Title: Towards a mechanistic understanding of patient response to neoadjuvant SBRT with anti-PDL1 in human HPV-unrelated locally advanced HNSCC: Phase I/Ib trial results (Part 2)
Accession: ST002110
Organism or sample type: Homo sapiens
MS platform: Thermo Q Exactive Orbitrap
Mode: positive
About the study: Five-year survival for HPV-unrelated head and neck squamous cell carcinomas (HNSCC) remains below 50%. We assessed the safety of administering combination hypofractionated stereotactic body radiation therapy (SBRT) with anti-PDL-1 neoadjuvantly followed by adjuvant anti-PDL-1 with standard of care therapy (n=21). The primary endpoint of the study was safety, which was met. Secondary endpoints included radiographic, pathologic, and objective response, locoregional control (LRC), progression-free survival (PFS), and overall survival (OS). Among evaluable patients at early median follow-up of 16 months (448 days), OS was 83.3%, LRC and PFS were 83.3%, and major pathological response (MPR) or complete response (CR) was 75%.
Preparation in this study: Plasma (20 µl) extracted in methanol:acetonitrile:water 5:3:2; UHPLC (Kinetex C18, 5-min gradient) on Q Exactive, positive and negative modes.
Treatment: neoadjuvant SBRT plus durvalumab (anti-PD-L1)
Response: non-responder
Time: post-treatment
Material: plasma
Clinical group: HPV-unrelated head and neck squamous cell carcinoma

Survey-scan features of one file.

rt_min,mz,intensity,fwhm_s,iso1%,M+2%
1.82,219.976,1.9e5,7,-,-
1.82,124.956,1.8e5,11,-,-
1.82,139.018,1.3e5,8,-,-
1.82,567.114,1.3e5,7,-,-
1.82,182.012,1.3e5,8,-,-
1.82,299.148,1.1e5,1,-,-
1.82,155.107,1.1e5,2,-,-
1.82,113.071,1.1e5,7,-,-
1.82,122.096,1.0e5,7,-,-
1.82,185.153,9.8e4,2,-,-
1.82,166.999,9.4e4,2,-,-
1.82,184.018,8.4e4,7,-,-
1.82,125.071,8.1e4,7,-,-
1.82,348.014,7.9e4,3,-,-
1.82,271.038,7.8e4,4,-,-
1.82,334.911,7.7e4,3,-,-
1.82,142.984,7.0e4,6,-,-
1.82,109.101,6.9e4,4,-,-
1.82,151.112,6.8e4,3,-,-
1.82,363.035,6.5e4,2,-,-
1.82,165.091,6.5e4,3,-,-
1.82,142.987,6.1e4,7,-,-
1.82,123.055,6.0e4,5,-,-
1.82,136.112,5.9e4,7,-,-
1.82,326.937,5.8e4,4,-,-
1.82,100.957,5.7e4,6,-,-
1.82,195.123,5.7e4,6,-,-
1.82,201.975,5.3e4,5,-,-
1.82,139.075,5.3e4,6,-,-
1.82,305.017,5.3e4,2,-,-
1.82,354.932,5.2e4,7,-,-
1.82,70.492,5.2e4,4,-,-
1.82,79.498,5.1e4,5,-,-
1.82,104.070,5.0e4,5,-,-
1.82,171.959,5.0e4,4,-,-
1.82,281.247,5.0e4,2,-,-
1.82,199.999,4.9e4,3,-,-
1.82,141.091,4.7e4,5,-,-
1.82,166.004,4.6e4,1,-,-
1.82,177.087,4.4e4,4,-,-
1.82,221.994,4.3e4,4,-,-
1.82,228.007,2.7e5,9,16,18
1.82,312.216,2.6e5,2,-,-
1.82,81.045,2.6e5,11,-,-
1.82,181.988,2.2e5,12,-,-
1.82,270.040,2.2e5,4,-,-
1.82,89.507,2.2e5,9,-,-
1.82,109.022,2.0e5,6,-,-
1.82,114.016,1.7e5,8,-,-
1.82,69.045,1.7e5,6,-,-
1.82,130.522,1.6e5,8,-,-
1.82,177.102,1.2e5,1,-,-
1.82,237.020,1.0e5,6,-,-
1.82,85.067,7.3e4,2,-,-
1.82,137.096,6.3e4,5,-,-
1.82,69.994,6.0e4,6,-,-
1.82,86.096,6.0e4,7,-,-
1.82,190.978,5.5e4,4,-,-
1.82,164.067,5.4e4,5,-,-
1.82,200.996,5.1e4,3,-,-
1.82,143.107,4.7e4,2,-,-
1.82,97.065,4.5e4,4,-,-
1.82,101.060,4.4e4,2,-,-
1.82,203.994,4.0e4,4,-,-
1.83,302.232,3.4e5,1,-,-
1.83,91.505,3.2e5,12,-,-
1.83,153.993,3.1e5,10,-,-
1.83,196.017,2.8e5,7,-,-
1.83,718.279,1.8e5,1,-,-
1.83,464.191,1.6e5,1,-,-
1.83,116.524,1.6e5,11,-,-
1.83,269.043,1.5e5,4,-,-
1.83,271.165,1.5e5,1,-,-
1.83,224.011,1.2e5,11,-,-
1.83,166.991,1.1e5,11,-,-
1.83,271.238,9.5e4,1,-,-
1.83,192.022,8.7e4,7,-,-
1.83,267.042,6.6e4,3,-,-
1.83,241.179,5.6e4,3,-,-
1.83,631.802,5.3e4,2,-,-
1.83,484.980,4.8e4,5,-,-
1.83,100.112,3.4e4,3,-,-
1.84,112.967,7.1e4,4,-,-
1.84,128.107,7.0e4,6,-,-
1.84,110.522,2.2e5,2,-,-
1.84,200.070,1.6e5,3,-,-
1.84,202.216,1.5e5,1,-,-
1.84,560.306,1.2e5,2,-,-
1.84,119.090,8.5e4,7,-,-
1.84,251.185,7.7e4,2,-,-
1.84,227.175,7.3e4,3,-,-
1.84,315.133,6.8e4,2,-,-
1.84,89.008,6.8e4,7,-,-
1.84,116.107,6.4e4,7,-,-
1.84,183.989,5.7e4,4,-,-
1.84,207.174,4.3e4,3,-,-
1.84,403.968,3.6e4,2,-,-
1.85,81.070,1.4e5,2,-,-
1.85,219.174,9.8e4,1,-,-
1.85,262.237,8.1e4,1,-,-
1.85,358.258,7.4e4,2,-,-
1.85,133.033,1.1e5,5,-,-
1.85,198.149,9.4e4,2,-,-
1.85,229.143,7.1e4,3,-,-
1.85,92.503,7.0e4,4,-,-
1.85,215.128,6.8e4,6,-,-
1.85,339.141,6.6e4,1,-,-
1.85,134.530,6.3e4,6,-,-
1.85,283.263,5.4e4,4,-,-
1.85,205.086,5.2e4,4,-,-
1.85,216.159,5.1e4,2,-,-
1.85,162.983,4.5e4,5,-,-
1.85,165.991,3.9e4,6,-,-
1.86,89.507,2.6e5,3,-,-
1.86,110.522,2.2e5,3,-,-
1.86,334.185,1.9e5,2,-,-
1.86,133.530,1.9e5,8,-,-
1.86,394.222,1.4e5,2,-,-
1.86,118.527,5.9e4,5,-,-
1.86,362.217,4.8e4,2,-,-
1.86,159.989,4.8e4,6,-,-
1.86,82.998,3.5e4,2,-,-
1.86,92.006,4.3e4,2,-,-
1.86,525.008,4.3e4,3,-,-
1.87,199.169,2.0e5,2,-,-
1.87,209.013,1.6e5,7,-,-
1.87,160.984,1.6e5,12,-,-
1.87,223.169,1.1e5,2,-,-
1.87,145.122,9.1e4,4,-,-
1.87,135.117,7.8e4,4,-,-
1.87,195.020,6.2e4,7,-,-
1.87,247.166,5.8e4,5,-,-
1.87,407.748,5.5e4,3,-,-
1.87,551.049,5.1e4,4,-,-
1.87,584.262,4.6e4,2,-,-
1.87,179.143,3.9e4,3,-,-
1.87,169.002,3.7e4,3,-,-
1.87,132.035,3.4e5,8,-,-
1.87,208.015,2.8e5,6,-,-
1.87,200.012,2.3e5,7,-,-
1.87,520.339,1.6e5,7,39,-
1.87,185.007,9.2e4,7,-,-
1.87,194.154,8.6e4,2,-,-
1.87,546.353,8.5e4,4,-,-
1.87,118.028,8.1e4,4,-,-
1.87,369.018,7.7e4,2,-,-
1.87,326.994,7.2e4,4,-,-
1.87,136.062,6.7e4,7,-,-
1.87,382.271,6.1e4,2,-,-
1.87,89.068,5.7e4,8,-,-
1.87,186.149,5.5e4,2,-,-
1.87,370.016,5.3e4,3,-,-
1.87,196.024,5.3e4,6,-,-
1.87,508.375,5.2e4,5,-,-
1.87,232.985,5.1e4,5,-,-
1.87,210.221,5.0e4,2,-,-
1.87,835.602,4.8e4,2,-,-
1.87,226.216,4.5e4,3,-,-
1.87,187.133,4.3e4,3,-,-
1.87,133.930,2.8e4,3,-,-
1.88,340.248,1.9e5,2,-,-
1.88,189.980,1.4e5,3,-,-
1.88,103.086,8.4e4,2,-,-
1.88,85.077,6.1e4,3,-,-
1.88,114.516,5.2e4,2,-,-
1.88,478.330,3.1e4,2,-,-
1.88,705.580,2.3e5,10,-,-
1.88,95.060,1.9e5,8,-,-
1.88,400.763,1.4e5,7,-,-
1.88,102.066,1.3e5,10,-,-
1.88,327.991,1.3e5,4,-,-
1.88,176.070,1.3e5,2,-,-
1.88,729.589,1.3e5,9,-,-
1.88,401.264,1.3e5,6,59,-
1.88,180.159,1.2e5,2,-,-
1.88,626.353,1.2e5,2,-,-
1.88,164.136,1.2e5,2,-,-
1.88,120.025,1.1e5,4,-,-
1.88,168.999,9.9e4,8,-,-
1.88,785.651,9.1e4,8,-,-
1.88,127.112,8.8e4,5,-,-
1.88,230.175,8.6e4,1,-,-
1.88,175.511,8.2e4,9,-,-
1.88,206.190,8.1e4,1,-,-
1.88,152.047,7.6e4,3,-,-
1.88,153.091,7.1e4,6,-,-
1.88,104.107,6.5e4,5,-,-
1.88,123.080,6.4e4,7,-,-
1.88,142.123,6.2e4,4,-,-
1.88,324.994,5.8e4,2,-,-
1.88,223.075,5.1e4,4,-,-
1.88,309.226,4.9e4,1,-,-
1.88,238.004,4.8e4,4,-,-
1.88,197.117,4.7e4,3,-,-
1.88,311.661,4.4e4,3,-,-
1.88,184.013,3.9e4,4,-,-
1.89,296.146,2.5e5,2,-,-
1.89,185.114,2.0e5,2,-,-
1.89,368.021,1.9e5,3,-,-
1.89,212.164,1.5e5,2,-,-
1.89,380.255,1.5e5,8,-,-
1.89,482.323,1.4e5,5,-,-
1.89,330.263,1.3e5,2,-,-
1.89,131.962,1.1e5,7,-,-
1.89,841.341,9.5e4,3,-,-
1.89,408.247,9.2e4,5,67,-
1.89,86.096,8.6e4,2,-,-
1.89,590.233,8.6e4,4,44,-
1.89,757.556,7.5e4,5,-,-
1.89,132.055,6.5e4,5,-,-
1.89,299.269,6.4e4,2,-,-
1.89,600.263,6.1e4,2,-,-
1.89,247.037,5.3e4,4,-,-
1.89,166.004,4.8e4,4,-,-
1.89,148.987,4.5e4,8,-,-
1.89,235.169,4.4e4,2,-,-
1.89,686.567,3.9e4,4,-,-
1.90,306.151,1.3e5,1,-,-
1.90,706.335,1.1e5,2,-,-
1.90,759.631,4.6e4,6,-,-
1.90,814.687,4.5e4,6,-,-
1.90,295.648,4.1e4,2,-,-
1.90,318.657,2.8e5,3,34,-
1.90,318.300,1.7e5,1,-,-
1.90,121.966,1.4e5,7,-,-
1.90,386.289,1.3e5,2,-,-
1.90,809.587,1.1e5,10,-,-
1.90,98.079,9.1e4,5,-,-
1.90,534.295,9.0e4,3,-,-
1.90,589.234,8.9e4,4,-,-
1.90,811.667,8.8e4,8,-,-
1.90,762.590,8.2e4,4,-,-
1.90,598.264,7.9e4,3,-,-
1.90,689.558,7.6e4,6,-,-
1.90,730.537,6.5e4,5,-,-
1.90,71.072,5.2e4,2,-,-
1.90,402.264,4.9e4,3,-,-
1.90,786.655,4.8e4,7,-,-
1.90,108.067,4.5e4,4,-,-
1.90,228.013,4.1e4,3,-,-
1.90,240.232,3.8e4,2,-,-
1.90,138.542,3.4e4,3,-,-
1.90,281.165,3.4e4,2,-,-
1.91,184.073,2.7e5,4,-,-
1.91,363.216,2.5e5,2,17,-
1.91,302.214,2.1e5,1,-,-
1.91,524.299,1.9e5,3,97,-
1.91,133.033,1.1e5,3,-,-
1.91,285.289,1.0e5,1,-,-
1.91,599.263,8.5e4,3,-,-
1.91,125.000,7.6e4,3,-,-
1.91,211.169,7.1e4,1,-,-
1.91,132.081,6.4e4,1,-,-
1.91,479.332,5.6e4,4,-,-
1.91,104.105,5.2e4,4,-,-
1.91,646.415,4.8e4,1,-,-
1.91,115.077,4.0e4,3,-,-
1.91,186.009,3.9e4,6,-,-
1.91,178.086,1.2e5,1,-,-
1.91,458.347,1.2e5,1,-,-
1.91,140.011,1.1e5,2,-,-
1.92,91.006,3.5e5,3,-,-
1.92,368.279,3.1e5,2,22,-
1.92,98.984,1.5e5,3,-,-
1.92,272.258,9.5e4,1,-,-
1.92,130.065,5.6e4,1,-,-
1.92,190.086,1.5e5,2,-,-
1.92,200.164,6.8e4,2,-,-
1.92,129.958,6.4e4,5,-,-
1.92,208.020,3.1e4,3,-,-
1.93,257.226,5.4e4,2,-,-
1.93,343.285,2.4e5,2,44,-
1.93,251.127,2.3e5,1,-,-
1.93,160.996,2.2e5,5,-,-
1.93,808.584,2.1e5,11,-,-
1.93,806.568,2.0e5,6,55,-
1.93,186.131,1.7e5,5,-,-
1.93,255.206,1.5e5,1,-,-
1.93,812.616,1.5e5,5,53,-
1.93,675.543,1.5e5,8,57,-
1.93,766.573,1.3e5,5,-,-
1.93,756.553,1.3e5,9,-,-
1.93,209.117,1.2e5,2,-,-
1.93,813.683,1.2e5,8,-,-
1.93,732.608,1.1e5,7,-,-
1.93,362.217,1.1e5,1,-,-
1.93,588.235,9.5e4,4,-,-
1.93,526.376,9.5e4,1,-,-
1.93,347.221,9.2e4,2,-,-
1.93,269.138,8.8e4,1,-,-
1.93,706.537,7.6e4,4,-,-
1.93,545.340,7.6e4,5,-,-
1.93,133.960,7.0e4,3,-,-
1.93,730.592,6.9e4,3,-,-
1.93,462.196,5.9e4,1,-,-
1.93,558.260,5.7e4,4,-,-
1.93,744.554,5.7e4,4,-,-
1.93,184.068,5.6e4,5,-,-
1.93,810.597,5.6e4,12,-,-
1.93,407.747,5.5e4,4,-,-
1.93,125.000,5.3e4,2,-,-
1.93,510.354,5.2e4,2,-,-
1.93,706.584,5.0e4,7,-,-
1.93,83.039,4.9e4,5,-,-
1.93,744.589,4.6e4,5,-,-
1.93,796.584,4.5e4,4,-,-
1.93,804.552,4.4e4,3,-,-
1.93,83.123,4.2e4,4,-,-
1.93,83.043,4.2e4,4,-,-
1.93,82.998,4.2e4,4,-,-
1.93,195.138,4.1e4,1,-,-
1.93,731.539,3.9e4,3,-,-
1.93,110.063,3.6e4,4,-,-
1.93,141.091,3.1e4,3,-,-
1.93,233.914,3.0e4,4,-,-
1.94,289.641,9.0e4,2,-,-
1.94,290.140,8.6e4,2,-,-
1.94,310.154,4.7e4,3,-,-
1.94,214.253,4.2e4,2,-,-
1.95,239.117,3.5e5,2,15,-
1.95,269.258,2.6e5,3,16,-
1.95,358.295,1.1e5,1,-,-
1.95,466.328,3.5e4,3,-,-
1.95,338.341,3.1e4,6,-,-
1.95,370.295,2.2e5,2,31,-
1.95,544.337,1.5e5,4,-,-
1.95,116.070,1.4e4,4,-,-
1.96,197.165,2.7e4,3,-,-
1.97,302.305,7.8e4,1,-,-
1.97,213.196,4.9e4,2,-,-
1.97,227.200,4.2e4,3,-,-
1.97,783.572,2.4e5,10,-,-
1.97,731.605,2.1e5,10,-,-
1.97,834.600,1.1e5,6,61,-
1.97,352.291,6.4e4,4,-,-
1.97,524.248,6.4e4,2,-,-
1.97,241.107,5.7e4,1,-,-
1.97,767.577,5.2e4,8,-,-
1.97,240.232,4.7e4,1,-,-
1.97,446.238,3.6e4,2,-,-
1.97,735.571,3.1e4,4,-,-
1.97,125.000,2.7e4,3,-,-
1.97,145.025,2.7e4,5,-,-
1.97,83.041,2.2e4,3,-,-
1.98,214.180,1.1e5,2,-,-
1.98,169.122,2.3e4,2,-,-
1.98,227.164,4.6e4,2,-,-
1.98,422.326,4.3e4,2,-,-
1.98,209.153,3.9e4,2,-,-
1.98,583.254,2.5e4,1,-,-
1.98,383.982,1.8e4,2,-,-
1.99,372.310,1.3e5,1,-,-
1.99,725.556,7.9e4,8,44,-
1.99,423.288,7.3e4,1,-,-
1.99,510.355,5.4e4,3,-,-
1.99,100.075,3.0e4,2,-,-
1.99,122.096,2.1e4,2,-,-
1.99,521.343,2.0e4,3,-,-
2.00,398.326,6.8e4,2,-,-
2.00,814.624,1.3e4,6,-,-
2.00,480.344,1.5e5,3,30,-
2.00,258.279,9.0e4,2,-,-
2.00,448.341,5.7e4,1,-,-
2.00,352.224,2.6e4,2,-,-
2.00,144.935,2.3e4,3,-,-
2.00,811.602,1.7e4,2,-,-
2.00,750.541,1.4e4,1,-,-
2.00,796.620,1.3e4,6,-,-
2.01,424.341,3.3e5,1,26,-
2.01,256.299,5.3e4,2,-,-
2.01,272.258,4.8e4,1,-,-
2.02,98.984,9.1e3,3,-,-
2.03,228.196,3.0e5,2,12,-
2.03,250.177,3.3e4,1,-,-
2.03,690.562,9.6e3,3,-,-
2.03,716.523,8.2e3,4,-,-
2.03,526.264,1.8e5,1,29,-
2.03,463.232,1.0e5,1,-,-
2.03,531.219,2.9e4,1,-,-
2.03,548.370,2.3e4,3,-,-
2.03,770.566,1.6e4,4,-,-
2.03,797.587,1.1e4,4,-,-
2.03,506.360,8.9e3,2,-,-
2.03,235.913,8.2e3,2,-,-
2.04,400.341,1.5e5,1,35,-
2.04,450.320,3.7e4,3,-,-
2.04,432.310,2.1e4,2,-,-
2.04,378.240,2.1e4,2,-,-
2.04,76.039,1.6e4,2,-,-
2.05,279.093,6.9e4,1,-,-
2.05,332.331,6.1e4,2,19,-
2.05,213.146,2.5e4,1,-,-
2.05,132.035,1.9e4,2,-,-
2.05,283.237,1.6e4,4,-,-
2.06,426.357,1.5e5,2,29,-
2.07,251.127,6.8e4,1,-,-
2.07,510.355,3.0e4,3,-,-
2.07,783.636,1.5e4,3,-,-
2.07,789.611,1.3e4,3,-,-
2.07,144.923,1.2e4,5,-,-
